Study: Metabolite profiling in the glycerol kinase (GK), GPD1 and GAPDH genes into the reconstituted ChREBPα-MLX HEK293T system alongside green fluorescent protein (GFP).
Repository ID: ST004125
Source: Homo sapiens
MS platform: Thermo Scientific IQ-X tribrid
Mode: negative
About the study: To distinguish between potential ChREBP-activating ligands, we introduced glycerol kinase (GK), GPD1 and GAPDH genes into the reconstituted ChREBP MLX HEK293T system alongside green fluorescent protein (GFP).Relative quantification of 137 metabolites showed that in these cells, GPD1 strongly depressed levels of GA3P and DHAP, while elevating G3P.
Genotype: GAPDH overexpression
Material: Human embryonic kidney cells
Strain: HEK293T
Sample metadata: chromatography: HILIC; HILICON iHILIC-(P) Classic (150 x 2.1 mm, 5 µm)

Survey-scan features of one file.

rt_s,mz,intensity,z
123,435.251,4.2e5,1
123,175.061,3.7e5,1
123,128.072,3.3e5,-
123,147.066,2.3e5,1
126,129.056,2.2e6,1
126,556.325,1.4e6,1
126,87.009,9.2e5,1
126,176.039,5.9e5,1
126,409.236,5.9e5,1
126,146.028,5.1e5,-
126,188.056,4.5e5,1
126,128.035,3.1e5,1
126,235.119,2.6e5,1
127,145.051,1.5e6,1
127,217.108,5.3e5,1
127,127.040,4.9e5,1
127,554.309,2.8e5,1
127,542.346,2.6e5,1
129,87.045,1.3e6,1
129,275.104,3.8e5,1
129,143.035,3.2e5,1
130,136.991,8.0e5,1
130,528.294,2.2e5,-
132,191.082,8.5e5,-
132,178.027,8.3e5,-
132,100.023,7.8e5,-
132,357.061,6.7e5,-
132,144.012,5.2e5,1
133,192.033,4.0e6,1
133,162.023,2.5e6,-
133,114.056,1.2e6,1
133,143.071,3.3e5,-
133,158.046,3.3e5,-
133,84.045,2.4e5,-
136,160.061,3.9e5,-
136,252.087,3.8e5,1
138,166.054,2.4e5,-
141,94.980,9.7e5,1
144,110.976,5.1e5,1
147,115.040,8.6e5,-
149,103.040,8.9e5,-
149,134.047,4.7e5,1
152,121.041,4.4e5,1
152,145.050,3.9e5,1
154,191.082,2.4e5,1
155,115.040,1.0e6,1
161,129.019,5.3e6,1
161,85.029,1.5e6,1
163,88.040,3.4e5,-
168,166.018,1.1e6,1
168,88.040,9.1e5,1
168,160.061,6.1e5,1
168,115.004,3.7e5,1
168,252.087,3.0e5,1
169,218.103,6.4e6,1
169,130.051,1.1e6,1
171,168.066,1.7e6,1
172,190.018,4.3e5,1
174,126.905,1.1e6,-
174,94.980,1.1e6,-
174,281.099,4.7e5,1
174,173.045,3.2e5,1
175,190.072,1.2e6,1
175,90.028,3.8e5,-
175,146.046,2.4e5,1
184,89.024,1.7e7,-
192,89.024,4.8e7,-
196,89.024,6.6e7,1
196,188.045,4.9e5,-
204,221.012,1.6e6,1
204,293.033,4.6e5,-
212,187.042,7.7e6,-
212,186.045,1.9e6,-
212,221.012,1.5e6,1
212,293.033,6.6e5,1
214,181.050,2.5e5,-
218,89.024,5.3e7,1
228,89.024,6.3e7,1
228,90.028,2.6e6,1
228,87.009,3.1e5,-
228,293.033,3.0e5,1
233,103.040,2.3e6,1
233,90.028,1.4e6,-
233,160.061,7.5e5,1
233,199.037,3.2e5,-
233,73.029,2.7e5,-
234,119.035,5.4e5,1
234,94.980,4.1e5,-
236,146.046,5.4e6,1
236,102.056,3.1e5,-
239,326.124,3.1e5,1
242,112.052,3.2e5,1
245,124.991,1.4e6,1
250,237.091,5.8e6,1
250,475.190,3.1e5,1
253,128.035,6.3e7,1
253,89.024,1.7e7,-
253,129.039,3.8e6,1
253,144.030,2.4e5,1
260,89.024,1.1e7,-
